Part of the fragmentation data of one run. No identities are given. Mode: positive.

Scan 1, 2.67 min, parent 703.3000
Dominant, over 50%: [425.215]
Major, 15 to 50%: [426.217 301.072]
Minor, 4 to 15%: [365.193 279.096]
Trace, up to 4%: [427.228 366.193]

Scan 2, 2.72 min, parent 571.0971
Dominant, over 50%: [301.072]
Major, 15 to 50%: [293.013]
Minor, 4 to 15%: [303.069 302.075]

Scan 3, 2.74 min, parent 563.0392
Dominant, over 50%: [293.013]
Minor, 4 to 15%: [295.010 294.016 271.031 156.011]
Trace, up to 4%: [363.012 311.023]

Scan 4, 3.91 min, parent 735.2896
Dominant, over 50%: [425.214 333.062]
Major, 15 to 50%: [426.217 334.068]
Minor, 4 to 15%: [385.055 365.196 335.064 311.075]
Trace, up to 4%: [427.225]

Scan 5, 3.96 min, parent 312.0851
Dominant, over 50%: [156.076]
Major, 15 to 50%: [156.011 108.045]
Minor, 4 to 15%: [245.105 230.079 218.025 173.057 157.078 155.071 154.060 141.054 92.049]

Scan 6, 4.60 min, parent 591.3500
Dominant, over 50%: [278.190]
Major, 15 to 50%: [279.193 233.132]

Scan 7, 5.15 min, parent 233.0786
Dominant, over 50%: [212.108]
Major, 15 to 50%: [184.113 88.994]
Minor, 4 to 15%: [185.118]

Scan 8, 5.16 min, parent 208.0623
Dominant, over 50%: [184.111]
Minor, 4 to 15%: [197.053 196.114 185.117 88.991 70.982]

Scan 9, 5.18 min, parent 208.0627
Dominant, over 50%: [184.111]
Major, 15 to 50%: [185.116 149.013]

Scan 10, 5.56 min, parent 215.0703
Dominant, over 50%: [212.107 184.112]
Minor, 4 to 15%: [213.113 196.110 190.047 185.113 103.006 84.997]
Trace, up to 4%: [155.059]

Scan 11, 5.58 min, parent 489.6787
Dominant, over 50%: [342.117]
Major, 15 to 50%: [333.113 328.102 319.098 314.086 268.097]
Minor, 4 to 15%: [489.678 388.107 343.120 334.112 329.104 305.082 269.100]
Trace, up to 4%: [276.090]

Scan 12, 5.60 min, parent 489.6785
Dominant, over 50%: [342.117 328.102]
Major, 15 to 50%: [333.113 319.097 314.086 268.097]
Minor, 4 to 15%: [489.679 388.107 343.120 334.108 329.104 305.082 276.091 269.100]

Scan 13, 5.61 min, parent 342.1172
Dominant, over 50%: [268.097]
Major, 15 to 50%: [328.102 314.086 269.099]
Minor, 4 to 15%: [342.115 334.096 316.083 298.076 294.100 276.090 258.076 240.068 212.107 184.114]

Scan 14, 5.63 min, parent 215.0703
Dominant, over 50%: [212.106 184.113]
Minor, 4 to 15%: [121.014 82.979]

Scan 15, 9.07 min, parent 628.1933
Dominant, over 50%: [355.070]
Major, 15 to 50%: [371.101 359.030 357.070 356.073 299.062 285.010 225.043 223.064]
Minor, 4 to 15%: [373.095 372.103 281.052 224.062 167.054]

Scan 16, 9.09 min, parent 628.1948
Dominant, over 50%: [355.070 299.061 223.063]
Major, 15 to 50%: [371.102 359.030 357.069 356.071 285.009 225.043]
Minor, 4 to 15%: [360.031 300.063 286.013 281.052 224.064]

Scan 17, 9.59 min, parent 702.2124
Dominant, over 50%: [355.069]
Major, 15 to 50%: [429.088 371.101 359.030 357.066 356.069 299.061 285.008 223.063]
Minor, 4 to 15%: [445.117 372.102 300.061 297.081 225.045]

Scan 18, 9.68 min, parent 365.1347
Dominant, over 50%: [284.295]
Major, 15 to 50%: [285.299]
Minor, 4 to 15%: [365.137]

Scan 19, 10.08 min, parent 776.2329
Dominant, over 50%: [355.070]
Major, 15 to 50%: [429.088 372.103 371.100 359.028 357.069 356.071 299.062 285.009 223.064]
Minor, 4 to 15%: [360.028 300.061 281.052 225.044]

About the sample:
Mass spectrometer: impact
Method: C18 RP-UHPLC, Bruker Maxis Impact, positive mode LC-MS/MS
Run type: pooled QC
Repository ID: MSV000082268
